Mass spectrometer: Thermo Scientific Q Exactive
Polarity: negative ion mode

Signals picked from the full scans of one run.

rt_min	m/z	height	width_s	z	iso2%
3.02	537.664	1.6e5	4	-	-
3.02	454.226	1.5e5	4	-	-
3.02	243.160	1.5e5	4	-	-
3.02	452.150	1.5e5	4	-	-
3.02	305.160	1.4e5	5	-	-
3.02	279.160	1.4e5	4	-	-
3.02	485.091	1.4e5	4	-	-
3.02	541.148	1.4e5	5	-	-
3.02	231.123	1.3e5	4	-	-
3.02	598.300	1.3e5	4	-	-
3.02	460.246	1.3e5	4	-	-
3.02	331.176	1.2e5	3	-	-
3.02	299.150	1.1e5	11	-	-
3.02	470.138	1.1e5	4	-	-
3.02	278.153	1.1e5	3	-	-
3.02	458.138	1.1e5	2	-	-
3.03	172.098	8.9e5	5	-	-
3.03	498.263	8.9e5	5	1	-
3.03	643.288	6.9e5	4	1	-
3.03	159.056	6.9e5	5	-	-
3.03	454.111	4.9e5	4	1	-
3.03	419.667	3.4e5	4	2	-
3.03	99.009	3.0e5	10	-	-
3.03	204.066	2.6e5	4	-	-
3.03	524.657	2.6e5	6	2	-
3.03	582.283	2.4e5	5	1	-
3.03	146.028	2.3e5	7	-	-
3.03	317.161	2.2e5	6	-	-
3.03	544.316	2.2e5	5	-	-
3.03	378.131	2.1e5	22	-	-
3.03	434.161	2.1e5	4	-	-
3.03	465.144	1.9e5	4	-	-
3.03	526.166	1.8e5	6	-	-
3.03	405.205	1.7e5	4	-	-
3.03	436.245	1.6e5	5	-	-
3.03	508.249	1.6e5	3	-	-
3.03	552.238	1.5e5	3	-	-
3.03	273.170	1.4e5	4	-	-
3.03	508.339	1.4e5	4	-	-
3.03	277.144	1.4e5	4	-	-
3.03	552.330	1.4e5	3	-	-
3.03	501.664	1.3e5	2	-	-
3.03	383.208	1.2e5	4	-	-
3.03	513.664	1.2e5	2	-	-
3.03	552.285	1.2e5	4	-	-
3.03	444.206	1.1e5	2	-	-
3.03	251.128	1.1e5	4	-	-
3.03	295.155	1.1e5	5	-	-
3.03	171.056	1.1e5	17	-	-
3.03	409.235	1.1e5	3	-	-
3.03	178.051	4.3e5	5	-	-
3.03	241.073	3.8e5	9	-	-
3.03	560.276	3.1e5	4	-	-
3.03	274.112	2.1e5	5	-	-
3.03	481.235	1.7e5	5	-	-
3.03	648.295	1.5e5	3	-	-
3.03	385.223	1.5e5	4	-	-
3.03	356.096	1.3e5	5	-	-
3.03	398.104	1.3e5	8	-	-
3.03	518.283	1.3e5	4	-	-
3.03	317.048	1.2e5	4	-	-
3.03	260.044	1.1e5	6	-	-
3.03	660.330	1.1e5	5	-	-
3.04	462.286	5.1e5	5	1	-
3.04	307.112	4.7e5	5	-	-
3.04	406.430	2.4e5	5	1	-
3.04	428.185	2.4e5	4	-	-
3.04	466.201	1.2e5	4	-	-
3.04	173.004	3.8e5	19	-	-
3.04	288.018	3.3e5	6	-	-
3.04	303.146	2.1e5	9	-	-
3.04	974.272	1.1e5	9	-	-
3.04	313.165	1.1e5	9	-	-
3.05	224.067	7.6e5	9	1	-
3.05	96.969	5.7e5	31	-	-
3.05	504.309	3.2e5	5	-	-
3.05	103.040	2.5e5	18	-	-
3.05	849.317	2.4e5	13	1	48
3.05	294.032	1.8e5	6	-	-
3.05	175.001	1.6e5	44	-	-
3.05	338.012	1.6e5	5	-	-
3.05	162.023	1.2e5	7	-	-
3.05	216.051	1.2e5	10	-	-
3.05	409.177	1.1e5	10	-	-
3.06	258.055	5.3e5	8	-	-
3.06	515.101	3.4e5	7	-	-
3.06	586.123	2.3e5	32	-	-
3.06	131.035	1.4e5	11	-	-
3.06	442.143	7.6e5	12	1	38
3.06	518.101	2.1e5	13	-	-
3.06	108.919	1.9e5	57	-	-
3.06	976.270	1.3e5	12	-	-
3.06	502.272	1.1e5	6	-	-
3.07	123.949	3.5e5	45	-	-
3.07	478.120	3.4e5	9	1	60
3.07	409.985	2.0e5	9	-	-
3.07	180.077	1.3e5	9	-	-
3.07	885.293	1.1e5	7	-	-
3.07	144.970	6.0e5	75	-	-
3.07	301.982	5.1e5	42	-	-
3.07	248.979	4.5e5	43	-	-
3.07	250.976	2.8e5	43	-	-
3.07	166.017	2.2e5	7	-	-
3.07	406.423	1.7e5	4	-	-
3.07	535.117	1.5e5	12	-	-
3.08	356.982	2.8e5	45	-	-
3.08	261.055	2.5e5	11	-	-
3.08	299.985	2.3e5	42	-	-
3.08	98.967	2.2e5	33	-	-
3.08	244.038	1.4e5	11	-	-
3.08	411.982	1.2e5	7	-	-
3.08	127.943	1.2e5	44	-	-
3.08	303.979	4.0e5	43	-	-
3.08	125.946	3.4e5	13	-	-
3.08	460.992	1.5e5	52	-	-
3.08	220.971	1.4e5	18	-	-
3.09	87.972	9.4e5	46	-	-
3.09	208.061	8.4e5	12	1	-
3.09	89.969	6.0e5	77	-	-
3.09	531.123	4.2e5	33	1	93
3.09	246.982	2.8e5	42	-	-
3.09	462.989	2.6e5	48	-	-
3.09	464.985	2.0e5	45	-	-
3.09	98.024	1.9e5	62	-	-
3.09	106.922	1.8e5	46	-	-
3.09	407.989	1.5e5	11	-	-
3.09	152.002	1.2e5	9	-	-
3.09	584.126	1.7e5	31	-	-
3.09	91.966	1.1e5	45	-	-
3.10	358.979	1.3e5	11	-	-
3.11	73.029	6.7e5	66	-	-
3.11	354.985	2.4e5	47	-	-
3.11	305.976	1.7e5	42	-	-
3.12	406.429	1.8e5	3	1	-
3.13	218.103	7.2e5	40	1	-
3.14	405.912	1.2e5	3	-	-
3.15	210.931	2.4e5	21	-	-
3.15	256.039	1.3e5	29	-	-
3.16	75.008	6.6e5	40	-	-
3.16	197.808	4.6e5	3	-	-
3.16	195.810	3.3e5	3	-	-
3.16	164.836	3.3e5	3	-	-
3.16	199.805	2.1e5	4	-	-
3.16	116.071	1.9e5	40	-	-
3.17	208.934	6.2e5	19	-	-
3.17	276.977	1.6e5	35	-	-
3.17	312.908	1.1e5	38	-	-
3.19	405.903	1.6e5	5	-	-
3.20	130.087	4.2e5	42	1	-
3.20	116.972	1.5e5	37	-	-
3.20	141.017	8.8e5	34	-	-
3.22	366.161	2.0e5	34	-	-
3.22	406.426	1.6e5	13	1	-
3.24	99.008	1.2e5	4	-	-
3.27	96.922	2.1e5	38	-	-
3.27	405.905	1.6e5	3	-	-
3.33	173.004	3.0e5	2	-	-
3.40	406.435	1.3e5	7	-	-
3.40	173.004	2.8e5	2	-	-
3.43	128.999	1.2e5	44	-	-
3.43	405.912	1.3e5	6	-	-
3.44	405.905	1.8e5	15	1	-
3.44	99.008	1.2e5	11	-	-
3.47	406.423	1.6e5	12	-	-
3.48	162.839	4.3e5	1	-	-
3.48	160.842	4.1e5	3	-	-
3.48	197.807	2.0e5	1	-	-
3.48	164.836	1.2e5	4	-	-
3.48	195.810	1.2e5	4	-	-
3.49	173.004	3.0e5	4	-	-
3.49	99.008	1.1e5	2	-	-
3.51	254.080	1.2e5	39	-	-
3.61	330.481	2.5e5	60	-	-
3.61	198.954	1.4e5	41	-	-
3.61	357.981	1.2e5	62	-	-
3.62	199.970	2.2e5	74	-	-
3.62	355.984	2.0e5	74	-	-
3.62	197.973	8.9e5	74	-	-
3.62	330.918	1.5e5	40	-	-
3.63	329.482	2.7e5	61	-	-
3.63	328.484	2.4e5	58	-	-
3.68	327.485	1.4e5	30	-	-
3.68	331.479	1.2e5	59	-	-
3.75	224.007	2.1e5	46	-	-
3.79	279.614	2.9e5	28	-	-
3.81	222.010	1.8e5	45	-	-
3.86	226.004	1.1e5	45	-	-
3.88	254.981	1.7e5	23	-	-
3.92	116.004	2.7e5	43	-	-
3.92	159.064	3.1e5	32	-	-
4.01	242.122	1.7e5	18	-	-
4.02	186.103	3.9e5	116	-	-
4.02	244.137	1.6e5	17	-	-
4.03	329.152	2.9e5	18	-	-
4.09	135.971	1.2e5	79	-	-
4.10	172.040	1.1e5	13	-	-
4.11	223.996	1.3e5	17	-	-
4.12	118.001	1.9e5	45	-	-
4.12	250.993	1.2e5	18	-	-
4.14	422.162	2.3e5	7	1	-
